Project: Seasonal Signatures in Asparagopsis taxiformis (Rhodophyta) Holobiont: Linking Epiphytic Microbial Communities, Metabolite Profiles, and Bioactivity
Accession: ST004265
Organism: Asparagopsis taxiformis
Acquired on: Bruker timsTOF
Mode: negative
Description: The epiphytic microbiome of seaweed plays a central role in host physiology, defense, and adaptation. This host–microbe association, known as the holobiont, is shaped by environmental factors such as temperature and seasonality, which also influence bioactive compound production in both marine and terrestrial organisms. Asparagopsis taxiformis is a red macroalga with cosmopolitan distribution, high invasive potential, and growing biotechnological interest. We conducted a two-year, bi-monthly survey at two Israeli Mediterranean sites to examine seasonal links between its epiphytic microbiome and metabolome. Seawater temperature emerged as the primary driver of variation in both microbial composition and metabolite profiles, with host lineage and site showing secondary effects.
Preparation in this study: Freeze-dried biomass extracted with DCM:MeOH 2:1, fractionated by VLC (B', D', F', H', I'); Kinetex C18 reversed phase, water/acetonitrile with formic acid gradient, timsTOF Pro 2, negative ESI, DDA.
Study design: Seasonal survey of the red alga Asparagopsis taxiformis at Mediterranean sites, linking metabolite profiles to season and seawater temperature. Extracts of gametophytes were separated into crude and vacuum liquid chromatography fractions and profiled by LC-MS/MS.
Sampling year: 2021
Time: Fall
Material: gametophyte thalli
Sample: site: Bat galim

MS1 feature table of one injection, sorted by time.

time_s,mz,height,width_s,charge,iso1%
27,141.017,3.8e5,5,-,-
27,209.949,3.2e5,5,-,-
27,253.093,2.8e5,13,1,10
27,160.843,5.0e4,7,-,-
27,177.870,4.3e4,7,-,-
27,274.823,3.7e4,5,-,-
27,276.820,3.5e4,5,-,-
27,127.002,3.3e4,5,-,-
27,279.778,2.8e4,9,-,-
27,281.776,2.6e4,9,-,-
27,162.841,2.4e4,7,-,-
27,158.845,2.4e4,7,-,-
27,179.868,2.1e4,9,-,-
27,313.115,2.1e4,13,-,-
27,175.872,2.0e4,9,-,-
27,294.689,1.3e4,7,-,-
27,296.687,1.3e4,7,-,-
27,278.819,1.3e4,9,-,-
27,298.686,6.2e3,15,-,-
27,292.691,4.7e3,15,-,-
28,182.825,7.4e5,9,-,-
28,180.827,3.9e5,9,-,-
28,184.823,3.8e5,9,-,-
28,245.808,3.3e5,7,-,-
28,228.878,3.0e5,5,-,-
28,226.880,2.9e5,5,-,-
28,247.806,1.9e5,7,1,10
28,243.811,1.6e5,7,-,-
28,262.739,1.6e5,7,1,12
28,286.731,1.2e5,7,-,-
28,284.733,1.1e5,7,-,-
28,162.920,1.1e5,7,-,-
28,160.922,1.1e5,7,-,-
28,242.834,8.8e4,9,1,12
28,163.897,7.4e4,7,-,-
28,165.895,7.3e4,5,-,-
28,266.735,7.0e4,7,-,-
28,492.546,6.9e4,5,-,-
28,490.548,6.7e4,5,-,-
28,386.642,6.2e4,5,-,-
28,222.929,6.1e4,13,-,-
28,260.741,5.2e4,7,-,-
28,220.931,5.1e4,13,-,-
28,384.845,4.9e4,5,1,32
28,240.836,4.1e4,7,1,14
28,282.736,4.0e4,5,-,-
28,488.550,3.6e4,5,-,-
28,288.729,3.5e4,5,-,-
28,225.903,3.5e4,5,-,-
28,494.543,3.4e4,5,-,-
28,367.915,3.1e4,5,-,-
28,223.905,3.0e4,5,-,-
28,365.917,2.6e4,5,-,-
28,366.645,2.5e4,5,-,-
28,382.847,2.2e4,5,1,36
28,138.875,2.1e4,5,-,-
28,368.643,1.8e4,5,-,-
28,136.878,1.7e4,5,-,-
28,384.644,1.7e4,5,-,-
28,218.789,1.6e4,5,-,-
28,406.748,1.5e4,5,-,-
28,404.750,1.4e4,5,-,-
28,220.787,1.3e4,5,-,-
28,370.830,1.0e4,9,-,-
28,378.728,9.7e3,11,-,-
28,538.826,9.4e3,5,-,-
28,488.843,9.2e3,5,-,-
28,540.823,8.1e3,7,-,-
28,372.828,7.3e3,9,-,-
28,201.991,7.2e3,7,-,-
28,388.842,7.2e3,7,-,-
28,434.926,7.1e3,7,-,-
28,199.993,6.4e3,7,-,-
28,246.830,5.8e3,7,-,-
28,346.830,5.8e3,9,-,-
28,486.844,4.6e3,7,-,-
28,508.745,4.5e3,7,-,-
28,368.832,4.1e3,9,-,-
28,324.837,4.0e3,7,-,-
28,200.882,4.0e3,7,-,-
30,172.843,5.9e6,5,1,1
30,170.845,3.0e6,5,1,1
30,218.831,1.2e6,5,1,2
30,216.833,1.1e6,5,1,2
30,214.835,5.5e5,5,-,-
30,128.893,2.1e5,5,-,-
30,318.741,6.3e4,5,-,-
30,320.740,6.0e4,5,-,-
30,130.891,4.9e4,5,-,-
30,333.019,4.0e4,9,1,10
30,110.976,2.4e4,7,-,-
30,322.737,2.2e4,5,-,-
30,316.743,2.1e4,5,-,-
30,378.749,2.0e4,5,-,-
30,124.991,1.5e4,9,-,-
30,344.743,6.7e3,7,-,-
30,201.005,6.5e3,13,-,-
30,346.740,5.6e3,9,-,-
30,530.648,5.0e3,7,-,-
30,103.004,4.5e3,7,-,-
